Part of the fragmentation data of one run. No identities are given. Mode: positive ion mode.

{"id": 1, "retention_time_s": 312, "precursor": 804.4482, "MZ": [126.0207, 129.0998, 173.1304, 185.0908, 201.1241, 217.1176, 227.1789, 280.1669, 295.1081, 298.1714, 304.1476, 312.1892, 335.2378, 355.2579, 397.2426, 401.1998, 460.2439, 462.2639, 478.2579, 480.2761, 486.2874, 487.2982, 496.2694, 502.2536, 536.2658, 549.7595, 558.2523, 693.8450], "intensity": [361, 218, 262, 242, 335, 1000, 204, 248, 206, 445, 243, 210, 264, 229, 206, 631, 211, 260, 282, 321, 208, 206, 215, 266, 339, 216, 372, 219]}

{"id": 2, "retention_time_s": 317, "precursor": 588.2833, "MZ": [110.0701, 120.0807, 129.1046, 130.0674, 136.0753, 173.1339, 181.1006, 183.1469, 185.1241, 185.1635, 187.1440, 201.1238, 211.1458, 217.1345, 227.1747, 229.1552, 233.1480, 245.1263, 263.1416, 343.1669, 353.2415, 355.1692, 425.1966, 475.2220, 517.2133, 534.2268, 552.2297, 572.2730], "intensity": [342, 830, 388, 344, 313, 329, 241, 252, 216, 219, 342, 307, 232, 318, 302, 1000, 285, 408, 360, 675, 247, 227, 225, 247, 230, 216, 360, 219]}

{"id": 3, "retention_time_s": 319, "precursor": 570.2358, "MZ": [110.0743, 120.0789, 122.0242, 143.1162, 159.0921, 169.0945, 171.1105, 184.0704, 215.1346, 229.1545, 243.1313, 298.1496, 301.1882, 400.1783, 452.2433, 458.2136, 460.2510, 516.1896, 517.8751, 518.2312, 529.7800, 534.1956, 536.1824, 551.2288, 552.2310, 553.2314, 554.2402, 570.2367], "intensity": [213, 249, 109, 134, 214, 153, 184, 115, 109, 124, 143, 120, 119, 138, 120, 113, 122, 266, 113, 142, 120, 275, 153, 173, 1000, 387, 251, 281]}

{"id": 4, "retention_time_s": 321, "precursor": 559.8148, "MZ": [120.0802, 130.0519, 136.0755, 147.0754, 159.0903, 170.0456, 175.1178, 185.1617, 199.1785, 213.1603, 215.1358, 227.1748, 228.1769, 231.0992, 248.1238, 256.1416, 261.1204, 284.1369, 285.1367, 326.2410, 341.1588, 384.1918, 385.1873, 425.3075, 513.2401, 531.2572, 540.2618, 558.2451], "intensity": [109, 497, 313, 714, 342, 171, 162, 160, 734, 197, 123, 1000, 319, 206, 515, 261, 167, 446, 138, 413, 109, 133, 185, 225, 234, 220, 164, 431]}

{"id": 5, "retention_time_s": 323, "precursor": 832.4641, "MZ": [136.0748, 169.1335, 183.1491, 197.1282, 211.1450, 223.1072, 224.1107, 251.1024, 310.2099, 364.1837, 405.1779, 433.1701, 461.2368, 496.2719, 520.2106, 552.8183, 560.3112, 561.3049, 615.2762, 633.2892, 650.8765, 651.3822, 651.8839, 673.3914, 674.3947, 707.4163, 707.9105, 746.3677], "intensity": [116, 599, 126, 812, 151, 993, 168, 1000, 694, 516, 121, 119, 148, 172, 116, 117, 254, 127, 154, 124, 661, 494, 152, 114, 118, 216, 122, 115]}

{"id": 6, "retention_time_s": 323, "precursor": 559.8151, "MZ": [120.0793, 129.1008, 130.0504, 136.0764, 147.0741, 159.0898, 170.0429, 199.1802, 200.1815, 213.0873, 213.1612, 215.1345, 223.1054, 227.1750, 228.1770, 230.1156, 231.0945, 240.1379, 248.1223, 256.1414, 284.1385, 285.1407, 326.2412, 384.1857, 434.1996, 513.2467, 531.2484, 558.2415], "intensity": [261, 287, 402, 390, 650, 437, 293, 716, 334, 218, 241, 272, 232, 1000, 259, 229, 434, 202, 661, 488, 568, 206, 376, 244, 228, 321, 202, 921]}

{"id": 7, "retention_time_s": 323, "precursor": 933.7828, "MZ": [104.0533, 128.1016, 129.1035, 136.0735, 173.1281, 201.1194, 209.0868, 215.1403, 217.1194, 221.1292, 240.1309, 260.1019, 262.1204, 302.1488, 310.1375, 337.2560, 480.2827, 552.2344, 652.3000, 760.3595, 762.7461, 762.8579, 763.0723, 763.4256, 763.7435, 817.3864, 904.4157, 931.4986], "intensity": [265, 263, 662, 243, 1000, 375, 263, 316, 217, 246, 230, 458, 241, 237, 228, 219, 296, 241, 318, 248, 316, 221, 382, 246, 224, 285, 360, 294]}

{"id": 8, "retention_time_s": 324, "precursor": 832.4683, "MZ": [136.0751, 147.1135, 169.1339, 197.1279, 198.1301, 211.1434, 223.1073, 224.1104, 251.1024, 252.1056, 270.1066, 310.2115, 364.1856, 365.1899, 433.1715, 461.2365, 496.2794, 496.7794, 520.2010, 553.3199, 560.3071, 650.8763, 651.3798, 651.8831, 652.3807, 673.3938, 674.3882, 746.3661], "intensity": [187, 103, 655, 933, 189, 101, 972, 164, 1000, 102, 107, 699, 300, 142, 119, 102, 111, 133, 113, 96, 123, 427, 351, 157, 116, 207, 111, 165]}

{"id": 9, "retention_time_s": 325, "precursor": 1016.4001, "MZ": [120.0800, 173.1267, 201.1201, 233.1635, 262.1211, 281.1129, 318.1845, 333.1121, 337.2487, 462.2661, 474.1461, 478.2543, 480.2782, 481.2787, 490.1763, 496.2722, 522.2771, 538.1967, 554.2520, 590.2194, 623.2081, 708.2863, 718.2971, 736.2947, 883.3536, 884.3797, 1013.5706, 1016.3913], "intensity": [708, 372, 468, 310, 415, 819, 554, 378, 516, 559, 306, 304, 973, 378, 304, 396, 341, 302, 294, 304, 423, 433, 483, 1000, 686, 480, 364, 821]}

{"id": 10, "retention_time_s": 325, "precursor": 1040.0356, "MZ": [120.0827, 129.1047, 136.0730, 155.0802, 221.1284, 249.1259, 272.1689, 274.1528, 287.1367, 302.1518, 371.1674, 388.1967, 389.1797, 406.2054, 416.1917, 419.2449, 434.2047, 615.3632, 616.3788, 735.3466, 814.4186, 822.9402, 823.4409, 823.9420, 824.4464, 999.5602, 1000.5691, 1040.0383], "intensity": [322, 240, 236, 208, 405, 304, 436, 201, 205, 497, 314, 226, 245, 373, 387, 241, 340, 377, 263, 332, 206, 656, 1000, 466, 278, 295, 229, 992]}

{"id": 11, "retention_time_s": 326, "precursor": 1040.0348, "MZ": [120.0814, 186.0851, 221.1284, 272.1711, 288.1314, 302.1490, 363.1616, 371.1727, 388.1930, 389.1812, 406.2097, 407.2210, 416.1900, 419.2386, 434.2034, 538.2755, 615.3572, 616.3615, 702.3910, 735.3497, 789.4199, 822.9395, 823.4455, 823.9379, 858.4551, 999.5450, 1001.5614, 1040.0361], "intensity": [315, 331, 443, 775, 296, 292, 347, 351, 311, 580, 274, 266, 431, 337, 614, 245, 353, 253, 241, 242, 337, 1000, 998, 344, 263, 582, 251, 798]}

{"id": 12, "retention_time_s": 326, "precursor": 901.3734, "MZ": [104.0514, 120.0807, 129.1018, 201.1227, 219.0786, 247.0740, 261.1605, 262.1182, 281.1121, 304.0932, 318.1798, 375.2025, 421.1559, 423.1698, 433.2022, 451.1616, 451.2136, 472.2206, 508.1848, 509.1924, 519.2254, 593.2714, 603.2573, 621.2664, 622.2734, 768.3410, 769.3425, 901.3729], "intensity": [281, 666, 455, 246, 300, 286, 282, 374, 607, 713, 288, 372, 271, 243, 316, 254, 261, 283, 501, 253, 310, 573, 301, 1000, 286, 469, 282, 734]}

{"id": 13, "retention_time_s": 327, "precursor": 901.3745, "MZ": [120.0803, 129.1014, 149.0739, 173.1303, 187.1441, 215.1362, 247.0771, 260.1044, 262.1172, 281.1134, 282.1118, 300.1308, 304.0994, 318.1794, 372.1546, 423.1611, 444.2277, 451.2151, 490.2279, 508.1824, 519.2220, 520.2584, 522.2733, 545.2736, 593.2750, 621.2665, 622.2781, 901.3699], "intensity": [775, 318, 331, 343, 357, 271, 425, 733, 507, 679, 294, 400, 540, 260, 250, 308, 264, 385, 249, 531, 292, 270, 275, 418, 494, 1000, 404, 585]}

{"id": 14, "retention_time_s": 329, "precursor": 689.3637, "MZ": [120.0804, 129.1022, 159.1122, 166.0886, 171.1466, 187.1073, 217.1333, 231.1680, 233.1660, 245.1292, 246.1290, 261.1615, 268.1644, 346.1727, 358.2146, 365.2195, 387.2332, 415.2365, 431.1982, 459.2585, 460.2552, 478.3014, 486.2635, 526.2655, 532.2905, 572.3430, 632.3759, 633.3726], "intensity": [747, 288, 1000, 153, 157, 596, 381, 167, 174, 415, 158, 234, 241, 442, 155, 267, 157, 145, 168, 269, 140, 214, 210, 143, 237, 244, 557, 192]}

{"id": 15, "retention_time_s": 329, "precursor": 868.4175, "MZ": [110.0704, 120.0824, 126.0226, 129.1006, 136.0741, 173.1305, 185.1277, 187.1455, 201.1224, 215.1362, 227.1017, 233.1663, 243.0236, 243.1352, 251.1075, 251.1438, 260.1061, 261.1560, 300.1201, 334.1337, 337.2550, 355.2581, 359.1639, 425.2143, 534.2539, 554.2546, 560.2693, 717.3179], "intensity": [503, 889, 568, 427, 742, 459, 380, 584, 603, 522, 457, 399, 364, 443, 427, 448, 902, 345, 397, 459, 486, 519, 394, 1000, 359, 940, 397, 628]}

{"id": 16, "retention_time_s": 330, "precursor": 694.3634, "MZ": [104.0530, 110.0713, 120.0810, 124.0871, 129.1027, 130.0673, 136.0753, 155.0793, 159.0910, 173.1279, 175.0999, 183.1486, 185.1673, 187.1416, 197.1247, 201.1212, 209.0986, 211.1451, 221.1286, 233.0420, 244.1344, 257.1198, 258.1474, 261.0338, 276.1664, 324.1555, 390.1742, 453.8047], "intensity": [284, 370, 285, 249, 732, 350, 1000, 562, 482, 284, 231, 375, 340, 247, 313, 504, 287, 485, 222, 266, 259, 228, 340, 261, 303, 245, 257, 231]}

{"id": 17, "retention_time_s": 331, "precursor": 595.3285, "MZ": [120.0792, 129.1013, 157.0615, 175.0713, 175.1183, 185.0548, 187.1444, 199.1777, 200.1365, 201.1264, 215.1373, 241.0773, 260.1079, 268.0941, 271.1714, 286.1014, 304.1141, 337.2503, 399.1806, 462.2655, 530.3539, 552.2260, 553.2334, 554.2423, 555.2473, 556.2424, 570.2409, 572.2543], "intensity": [166, 106, 162, 177, 179, 157, 205, 118, 333, 107, 130, 117, 164, 206, 113, 390, 141, 111, 128, 180, 121, 410, 151, 1000, 337, 185, 211, 293]}

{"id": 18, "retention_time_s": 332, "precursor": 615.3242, "MZ": [120.0786, 129.1020, 136.0766, 141.0683, 147.1145, 157.1344, 159.0758, 185.1299, 187.0698, 198.1321, 199.0719, 199.1797, 201.1216, 229.1175, 243.1308, 260.0844, 275.2068, 282.1506, 300.1533, 301.1552, 342.2033, 358.1562, 388.2844, 389.1314, 413.2421, 484.2059, 502.2177, 517.3379], "intensity": [511, 671, 202, 271, 247, 278, 1000, 309, 873, 178, 188, 227, 217, 972, 206, 285, 673, 190, 883, 418, 296, 196, 202, 328, 185, 211, 251, 188]}

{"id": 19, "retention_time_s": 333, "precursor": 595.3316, "MZ": [120.0805, 130.0470, 136.0731, 155.1169, 157.0601, 175.1181, 187.1436, 199.1796, 200.1377, 228.1320, 245.1276, 268.0931, 271.1744, 286.1010, 287.1044, 304.1151, 337.2506, 399.1873, 401.2860, 462.2619, 536.2365, 552.2325, 553.2343, 554.2441, 555.2475, 556.2396, 570.2391, 573.2603], "intensity": [187, 177, 176, 213, 217, 366, 208, 169, 198, 258, 213, 303, 223, 464, 167, 224, 232, 225, 170, 174, 206, 392, 216, 1000, 398, 167, 227, 209]}

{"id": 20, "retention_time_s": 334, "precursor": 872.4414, "MZ": [104.0535, 120.0795, 121.0840, 129.1005, 136.0763, 159.0898, 173.0923, 173.1297, 175.1199, 185.0975, 199.1060, 203.1016, 203.1385, 204.1038, 212.1396, 215.1395, 243.1277, 244.1348, 260.1067, 274.1398, 283.1414, 334.1418, 342.2084, 412.2486, 552.2295, 554.2502, 555.2625, 717.3134], "intensity": [112, 702, 122, 253, 293, 136, 148, 148, 186, 135, 150, 1000, 132, 124, 116, 206, 144, 115, 117, 246, 133, 152, 197, 117, 158, 208, 190, 133]}

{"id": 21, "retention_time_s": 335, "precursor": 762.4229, "MZ": [120.0784, 129.1014, 130.0832, 136.0761, 173.0923, 175.1198, 183.1490, 187.1077, 187.1438, 188.1515, 201.0846, 215.1377, 216.1021, 217.0795, 227.1794, 240.1322, 245.0765, 246.0784, 286.1727, 288.1196, 319.2006, 355.2243, 357.1829, 358.1530, 400.2131, 415.2179, 482.2578, 595.3453], "intensity": [163, 89, 104, 130, 105, 93, 109, 106, 1000, 137, 123, 248, 122, 116, 99, 90, 336, 94, 107, 91, 95, 93, 98, 104, 120, 108, 145, 108]}

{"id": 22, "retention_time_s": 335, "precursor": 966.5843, "MZ": [185.1269, 201.1229, 215.1372, 244.1648, 286.1769, 296.1954, 297.1978, 314.2047, 342.1728, 357.2472, 385.2397, 410.2376, 413.2147, 453.2483, 495.2930, 513.3032, 514.3034, 526.2980, 546.8340, 623.3543, 640.4362, 726.4078, 736.4283, 768.4962, 839.4898, 849.5131, 964.9684, 966.5912], "intensity": [354, 708, 338, 916, 233, 792, 346, 786, 266, 425, 1000, 243, 249, 286, 373, 439, 278, 256, 286, 296, 280, 379, 274, 255, 408, 368, 230, 741]}

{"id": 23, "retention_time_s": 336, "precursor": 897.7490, "MZ": [120.0806, 127.0864, 129.1026, 136.0776, 155.0841, 159.0916, 175.0892, 197.1293, 201.1244, 203.0840, 216.0981, 229.1158, 240.1376, 242.1478, 258.1041, 260.1070, 280.1267, 300.1259, 371.1926, 373.1852, 391.1605, 417.2195, 462.2610, 532.2399, 554.2614, 635.3179, 890.4067, 893.0864], "intensity": [666, 640, 501, 343, 440, 489, 1000, 348, 348, 819, 297, 261, 370, 302, 264, 473, 292, 360, 289, 445, 313, 466, 384, 304, 270, 261, 301, 268]}

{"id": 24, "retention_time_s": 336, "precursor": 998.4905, "MZ": [120.0828, 173.1299, 181.0949, 199.1055, 201.1224, 223.1071, 224.1091, 251.1012, 252.1077, 310.1375, 328.1523, 337.2472, 350.1716, 391.2296, 460.2534, 462.2644, 547.2130, 597.2552, 632.3385, 633.3474, 634.3295, 677.3177, 745.4276, 774.3682, 881.7647, 882.1158, 882.4465, 882.7789], "intensity": [156, 320, 273, 136, 146, 733, 121, 1000, 196, 416, 346, 121, 361, 222, 126, 229, 164, 171, 544, 221, 123, 129, 163, 121, 128, 427, 416, 322]}

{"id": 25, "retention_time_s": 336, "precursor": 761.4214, "MZ": [110.0716, 120.0801, 129.1037, 136.0732, 157.1373, 159.0902, 187.1428, 198.0952, 201.1362, 213.0864, 215.1383, 216.1413, 217.0811, 223.1035, 226.1172, 233.1421, 244.1810, 246.0800, 254.1510, 258.1032, 268.1252, 270.1088, 358.1588, 374.1899, 482.2587, 595.3375, 632.3429, 742.0328], "intensity": [558, 412, 571, 406, 313, 591, 1000, 346, 300, 316, 772, 305, 539, 390, 417, 286, 333, 338, 333, 324, 311, 283, 706, 387, 365, 382, 354, 344]}

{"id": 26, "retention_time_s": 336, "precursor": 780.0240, "MZ": [120.0796, 129.1011, 159.0728, 171.1139, 173.1281, 183.1503, 197.1306, 213.0850, 215.1334, 217.0784, 226.1160, 227.1682, 235.1063, 236.1074, 263.1057, 276.1680, 297.0889, 303.1725, 318.1499, 346.1384, 389.2135, 462.2703, 463.2689, 534.2578, 560.2631, 572.2699, 600.2739, 680.3829], "intensity": [449, 263, 292, 199, 374, 160, 209, 240, 310, 187, 188, 193, 1000, 249, 279, 248, 177, 212, 206, 240, 162, 197, 168, 185, 180, 187, 169, 171]}

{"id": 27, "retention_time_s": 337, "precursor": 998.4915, "MZ": [129.1021, 136.0765, 171.1135, 173.1273, 181.0959, 199.1079, 223.1072, 251.1014, 252.1047, 260.1070, 310.1391, 328.1523, 332.1477, 350.1683, 427.2170, 462.2657, 480.2808, 547.2109, 632.3377, 633.3405, 634.3282, 745.4227, 823.4382, 881.7792, 882.1116, 882.4460, 882.7787, 883.1222], "intensity": [436, 220, 167, 405, 174, 189, 736, 1000, 292, 253, 414, 392, 230, 315, 171, 319, 416, 216, 470, 361, 176, 183, 184, 266, 493, 262, 261, 175]}

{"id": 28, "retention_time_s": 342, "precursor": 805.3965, "MZ": [120.0809, 187.1056, 213.1580, 215.1021, 261.1581, 317.1499, 319.2444, 337.2529, 338.2583, 362.1691, 363.1759, 413.2646, 425.2157, 462.2639, 463.2687, 464.2634, 480.2758, 481.2796, 482.2672, 500.2146, 502.2585, 520.2703, 538.2756, 539.2764, 554.2441, 560.2592, 717.3130, 741.3455], "intensity": [583, 501, 157, 797, 182, 151, 214, 509, 147, 501, 152, 178, 191, 1000, 450, 160, 361, 183, 141, 250, 230, 261, 388, 141, 339, 372, 150, 144]}

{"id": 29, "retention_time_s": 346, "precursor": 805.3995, "MZ": [120.0795, 148.0000, 187.1071, 208.0650, 215.0998, 215.1413, 216.1049, 227.1374, 233.1635, 244.1335, 261.1564, 337.2524, 338.2545, 362.1689, 395.2516, 462.2638, 463.2718, 480.2734, 481.2761, 484.2469, 500.2122, 502.2545, 520.2669, 538.2840, 554.2515, 555.2412, 560.2574, 561.2667], "intensity": [231, 180, 230, 115, 382, 133, 131, 118, 198, 124, 127, 304, 133, 299, 122, 1000, 340, 206, 118, 203, 148, 142, 109, 262, 303, 151, 172, 110]}

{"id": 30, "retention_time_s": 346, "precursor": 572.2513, "MZ": [120.0807, 143.1174, 185.1702, 187.1088, 200.1367, 201.1244, 300.1545, 337.2554, 344.2668, 355.2615, 373.2737, 516.1830, 517.1984, 518.1903, 526.2421, 534.1879, 535.2006, 536.2055, 536.2161, 537.2291, 552.2100, 554.2427, 554.7601, 555.2460, 556.2405, 570.2174, 570.3511, 572.2551], "intensity": [65, 75, 68, 73, 73, 97, 76, 70, 74, 328, 110, 447, 124, 79, 107, 319, 141, 81, 104, 91, 205, 1000, 66, 380, 191, 138, 65, 309]}

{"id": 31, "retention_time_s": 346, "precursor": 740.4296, "MZ": [120.0796, 143.1183, 171.1113, 185.1640, 199.1798, 213.1594, 216.1010, 225.1576, 227.1752, 239.1763, 242.1530, 242.1857, 257.1604, 258.1443, 270.1808, 271.1827, 275.1729, 284.1952, 345.1559, 379.1618, 383.2647, 384.2654, 388.2529, 454.3023, 496.3434, 554.2434, 597.2592, 662.3552], "intensity": [143, 307, 503, 149, 181, 166, 224, 180, 131, 158, 213, 147, 255, 158, 1000, 157, 237, 158, 130, 134, 534, 125, 194, 127, 136, 184, 147, 129]}

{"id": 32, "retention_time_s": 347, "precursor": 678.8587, "MZ": [119.0494, 120.0806, 136.0756, 137.0767, 143.1142, 173.1325, 187.1385, 191.1179, 201.1245, 207.1057, 216.1015, 227.1719, 229.1175, 236.1061, 257.1604, 258.1418, 261.0863, 278.1132, 279.1030, 316.1586, 347.1946, 379.1579, 388.2579, 393.1403, 394.1485, 480.2765, 539.7645, 554.2463], "intensity": [171, 278, 1000, 196, 179, 201, 230, 180, 187, 200, 210, 202, 214, 176, 185, 352, 177, 279, 172, 171, 185, 291, 290, 189, 208, 206, 197, 474]}

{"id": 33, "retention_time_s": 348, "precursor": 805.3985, "MZ": [120.0804, 126.0216, 136.0751, 187.1064, 215.1005, 228.1392, 233.1683, 243.1367, 261.1593, 319.2384, 337.2512, 345.1480, 362.1719, 363.1729, 393.1426, 413.2671, 457.2403, 462.2653, 463.2641, 480.2768, 500.2109, 500.2180, 501.2143, 520.2679, 538.2849, 554.2460, 555.2545, 718.3081], "intensity": [883, 226, 264, 415, 322, 204, 183, 210, 205, 295, 473, 181, 463, 260, 212, 196, 184, 1000, 367, 427, 260, 248, 193, 187, 500, 524, 231, 186]}

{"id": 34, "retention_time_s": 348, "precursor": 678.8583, "MZ": [110.0705, 120.0815, 136.0760, 147.0761, 147.1106, 186.1208, 187.1097, 191.1159, 199.1798, 201.1221, 216.0961, 219.1062, 230.0793, 233.0911, 257.1602, 258.1409, 270.1778, 278.1121, 337.2472, 346.1471, 388.2562, 393.1357, 405.2128, 526.2260, 541.2992, 551.3175, 554.2427, 622.0255], "intensity": [208, 327, 1000, 130, 135, 124, 120, 132, 179, 119, 255, 168, 218, 141, 147, 242, 166, 272, 128, 126, 141, 162, 135, 132, 146, 170, 211, 120]}

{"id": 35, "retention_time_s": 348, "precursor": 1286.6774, "MZ": [125.0676, 204.0882, 284.1375, 286.1718, 337.2510, 383.2025, 386.2486, 462.2688, 463.2733, 480.2751, 498.2876, 516.2761, 613.3343, 640.3062, 641.3185, 771.4026, 772.4102, 773.4053, 800.4156, 898.4797, 899.4833, 900.4822, 902.4562, 1026.5366, 1027.5449, 1081.2435, 1155.5898, 1286.6714], "intensity": [137, 177, 253, 140, 162, 266, 192, 249, 173, 140, 164, 322, 182, 219, 177, 1000, 415, 240, 162, 314, 219, 158, 211, 199, 283, 140, 152, 646]}

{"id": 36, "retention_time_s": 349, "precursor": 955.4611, "MZ": [104.0534, 129.1006, 136.0737, 147.1140, 209.1280, 213.1599, 226.1261, 227.1430, 240.1269, 241.1950, 254.1579, 283.1339, 319.2397, 337.2524, 338.2540, 398.7183, 412.7176, 413.2632, 462.2656, 463.2669, 464.2617, 501.2164, 502.2590, 520.2719, 554.2526, 555.2479, 826.4106, 953.4295], "intensity": [115, 152, 379, 119, 164, 121, 135, 138, 114, 160, 117, 121, 113, 516, 245, 111, 140, 109, 1000, 268, 140, 118, 123, 180, 188, 125, 153, 112]}

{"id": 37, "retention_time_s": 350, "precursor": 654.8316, "MZ": [104.0533, 105.0615, 120.0799, 129.1065, 136.0752, 138.0946, 157.1348, 159.0897, 171.1134, 173.1264, 183.1102, 201.1232, 211.1428, 219.0775, 229.1181, 235.1129, 240.1341, 245.1398, 247.0798, 255.1617, 272.1625, 317.1470, 367.1664, 413.2539, 440.3184, 554.2425, 555.2273, 572.2319], "intensity": [243, 247, 347, 222, 326, 254, 220, 272, 224, 1000, 557, 474, 206, 393, 299, 270, 251, 264, 250, 258, 218, 233, 233, 250, 247, 472, 250, 335]}

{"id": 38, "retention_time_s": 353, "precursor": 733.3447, "MZ": [120.0808, 129.1021, 130.0645, 147.1136, 157.0975, 175.0846, 205.0985, 217.0946, 233.0949, 234.1218, 235.1247, 245.0931, 251.1226, 262.1176, 279.1182, 304.1302, 333.1768, 344.1979, 345.1570, 362.1528, 362.2042, 363.1646, 364.1659, 380.1630, 476.1997, 480.2431, 611.2845, 712.3325], "intensity": [503, 176, 231, 174, 131, 204, 216, 266, 251, 1000, 247, 196, 115, 442, 176, 184, 286, 156, 334, 135, 142, 307, 145, 133, 142, 337, 146, 261]}

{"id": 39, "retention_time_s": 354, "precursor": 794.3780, "MZ": [120.0806, 136.0767, 183.1452, 189.0860, 199.0706, 213.0903, 217.0840, 229.1155, 229.1538, 230.1536, 240.1318, 300.1582, 326.1827, 337.2711, 344.1806, 366.1265, 391.1975, 462.2693, 477.1603, 495.1666, 500.2227, 502.2328, 526.2391, 538.2930, 554.2413, 572.2737, 577.2197, 766.3781], "intensity": [173, 215, 79, 117, 92, 127, 78, 89, 1000, 297, 90, 97, 92, 86, 171, 127, 97, 113, 87, 128, 82, 115, 91, 85, 123, 84, 83, 100]}

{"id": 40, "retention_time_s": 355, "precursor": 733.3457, "MZ": [120.0805, 130.0645, 130.0848, 147.1132, 157.0977, 175.0860, 205.0996, 217.0967, 233.0950, 234.1229, 235.1257, 245.0930, 249.1233, 251.1204, 262.1186, 263.1229, 279.1160, 333.1766, 344.1984, 345.1567, 346.1461, 363.1650, 364.1696, 380.1622, 480.2441, 481.2461, 611.2849, 712.3320], "intensity": [615, 136, 86, 98, 165, 189, 228, 267, 183, 1000, 132, 174, 80, 166, 468, 83, 148, 295, 102, 291, 88, 308, 93, 87, 284, 104, 160, 229]}

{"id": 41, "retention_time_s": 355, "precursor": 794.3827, "MZ": [120.0801, 129.1020, 136.0749, 173.1275, 175.1210, 199.1116, 200.0996, 201.1228, 229.1520, 230.1551, 316.1465, 344.1797, 372.1886, 391.1969, 423.2134, 463.2690, 477.1542, 495.1633, 500.2155, 504.2677, 548.2338, 554.2423, 619.3186, 621.9750, 667.8526, 768.8795, 774.3852, 792.3371], "intensity": [240, 264, 282, 276, 145, 100, 100, 185, 1000, 173, 253, 175, 116, 100, 113, 108, 127, 105, 113, 124, 138, 175, 143, 99, 99, 110, 113, 100]}

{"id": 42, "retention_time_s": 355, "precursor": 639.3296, "MZ": [110.0728, 120.0785, 129.1011, 166.0629, 183.1486, 189.1263, 201.1217, 212.1158, 215.1353, 229.1550, 230.1563, 241.0744, 249.1191, 251.1488, 252.1527, 257.1396, 284.1315, 295.1441, 300.1929, 302.1481, 398.2168, 399.2162, 414.2013, 545.2899, 554.2366, 558.2704, 563.2529, 630.8151], "intensity": [146, 362, 95, 112, 177, 103, 100, 111, 121, 1000, 252, 126, 95, 519, 115, 98, 94, 95, 167, 173, 339, 128, 99, 169, 99, 106, 123, 98]}

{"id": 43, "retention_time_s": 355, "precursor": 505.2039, "MZ": [75.0901, 103.0558, 120.0792, 121.0900, 131.1218, 139.0481, 146.1168, 173.1305, 189.1631, 199.0199, 215.1389, 233.1642, 324.2404, 329.1713, 330.0936, 330.1745, 345.1407, 380.1616, 397.6613, 398.1606, 407.1430, 415.6888, 421.3067, 427.1773, 442.2227, 485.1816, 495.1944, 505.2081], "intensity": [66, 82, 111, 101, 67, 71, 74, 98, 81, 104, 67, 71, 79, 1000, 72, 257, 71, 68, 79, 92, 77, 72, 102, 70, 70, 73, 69, 342]}

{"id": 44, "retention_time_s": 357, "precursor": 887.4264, "MZ": [120.0769, 129.1056, 157.1306, 159.0910, 183.1497, 187.1427, 201.0840, 215.1406, 229.1241, 259.1077, 376.1829, 386.2003, 428.1796, 453.1245, 454.1842, 463.2703, 480.2779, 552.2602, 554.2458, 555.2498, 558.2437, 564.7711, 569.2637, 657.4005, 740.3661, 845.8499, 884.4666, 887.4216], "intensity": [364, 262, 177, 171, 177, 183, 193, 201, 181, 187, 183, 187, 254, 183, 189, 175, 177, 177, 207, 187, 193, 222, 187, 173, 199, 213, 224, 1000]}

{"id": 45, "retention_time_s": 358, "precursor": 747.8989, "MZ": [101.0727, 120.0788, 129.1030, 136.0737, 147.0761, 159.0951, 183.1096, 186.1246, 187.1087, 199.0700, 200.1386, 201.1208, 211.1069, 228.1348, 229.1132, 229.1404, 229.1578, 233.1620, 243.1302, 273.1667, 312.1536, 327.2051, 367.1549, 369.1762, 387.2729, 388.2757, 462.2629, 744.8574], "intensity": [402, 693, 719, 423, 381, 284, 442, 322, 267, 312, 402, 324, 270, 1000, 333, 322, 489, 307, 440, 284, 527, 418, 286, 267, 390, 281, 314, 288]}

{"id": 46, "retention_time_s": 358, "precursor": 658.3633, "MZ": [110.0689, 120.0822, 129.1010, 141.1020, 143.1208, 157.1385, 169.0957, 183.1480, 184.1107, 211.1448, 226.1181, 229.1161, 230.0793, 235.1233, 244.1300, 260.1950, 339.2001, 357.2161, 375.2207, 397.2057, 398.2069, 488.3094, 490.2270, 511.2510, 573.3120, 573.8143, 574.3156, 641.2779], "intensity": [251, 315, 435, 680, 571, 208, 785, 245, 228, 181, 198, 253, 382, 207, 320, 368, 215, 227, 274, 215, 189, 199, 253, 195, 1000, 530, 315, 180]}

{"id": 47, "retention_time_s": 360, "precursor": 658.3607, "MZ": [120.0826, 129.0683, 129.1016, 136.0759, 141.0999, 142.1011, 143.1178, 155.0838, 169.0965, 171.1089, 201.0877, 202.0775, 209.0869, 230.0733, 244.1290, 260.1959, 282.1765, 298.1297, 311.2286, 332.1250, 462.2343, 511.2561, 516.2314, 558.2866, 573.3088, 573.8177, 574.3079, 656.3162], "intensity": [639, 296, 448, 291, 463, 284, 492, 259, 296, 286, 264, 291, 351, 577, 445, 303, 604, 261, 328, 269, 286, 293, 393, 286, 1000, 709, 306, 291]}

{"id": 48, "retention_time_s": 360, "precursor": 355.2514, "MZ": [91.0562, 93.0650, 105.0700, 143.0872, 156.0663, 157.1015, 159.1188, 160.1229, 161.1292, 183.1167, 186.0950, 192.0883, 202.2154, 203.1098, 215.1973, 248.1498, 260.1453, 269.0640, 270.0933, 272.0036, 275.1274, 306.1113, 311.1198, 313.1099, 331.0960, 341.1848, 341.2363, 355.2466], "intensity": [293, 279, 539, 471, 284, 375, 519, 399, 404, 322, 298, 274, 880, 293, 303, 356, 284, 284, 303, 471, 505, 327, 293, 289, 284, 284, 279, 1000]}

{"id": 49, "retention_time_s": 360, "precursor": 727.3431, "MZ": [101.0732, 102.0527, 110.0703, 120.0797, 129.1025, 136.0726, 157.1272, 159.0754, 173.1247, 187.0706, 208.0837, 215.1430, 217.1318, 223.1085, 242.1530, 245.1388, 258.1516, 269.1085, 278.1165, 298.2187, 314.1749, 327.2757, 362.1768, 397.1655, 547.2952, 554.2534, 621.3383, 627.8707], "intensity": [241, 257, 337, 360, 562, 1000, 235, 237, 232, 262, 276, 244, 451, 344, 239, 244, 257, 244, 267, 253, 264, 235, 260, 285, 232, 278, 255, 239]}

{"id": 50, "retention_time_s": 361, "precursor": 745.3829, "MZ": [101.0730, 110.0714, 111.0691, 120.0812, 130.0503, 136.0738, 147.0747, 157.1321, 159.0921, 173.1289, 185.1658, 186.1233, 201.1013, 214.1604, 228.1329, 229.1068, 229.1519, 243.1306, 260.1067, 260.1571, 261.1615, 267.1139, 267.1553, 300.1326, 342.1868, 462.2659, 488.2515, 615.2771], "intensity": [374, 847, 315, 475, 660, 382, 998, 325, 436, 347, 566, 328, 613, 320, 586, 426, 318, 396, 369, 1000, 660, 362, 387, 350, 387, 379, 535, 345]}

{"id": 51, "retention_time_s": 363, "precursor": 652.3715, "MZ": [110.0700, 120.0830, 126.0568, 129.1011, 143.1168, 151.0787, 166.0860, 173.1280, 187.1189, 187.1399, 201.1216, 211.1444, 217.1327, 246.1417, 253.1668, 263.1378, 264.1414, 329.2315, 357.2198, 360.1562, 361.1591, 376.2187, 377.1939, 401.2314, 415.2285, 473.2440, 499.2310, 554.2393], "intensity": [21, 38, 24, 34, 26, 22, 22, 87, 23, 27, 36, 24, 69, 22, 29, 1000, 189, 31, 139, 67, 37, 57, 25, 22, 24, 53, 52, 51]}

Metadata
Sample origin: Mus musculus
Instrument: maXis
Study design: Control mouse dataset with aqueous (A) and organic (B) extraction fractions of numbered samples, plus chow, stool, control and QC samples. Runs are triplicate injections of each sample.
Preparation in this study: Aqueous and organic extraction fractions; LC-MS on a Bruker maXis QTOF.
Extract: aqueous
Dataset: Mouse dataset
Keywords: Mouse
Repository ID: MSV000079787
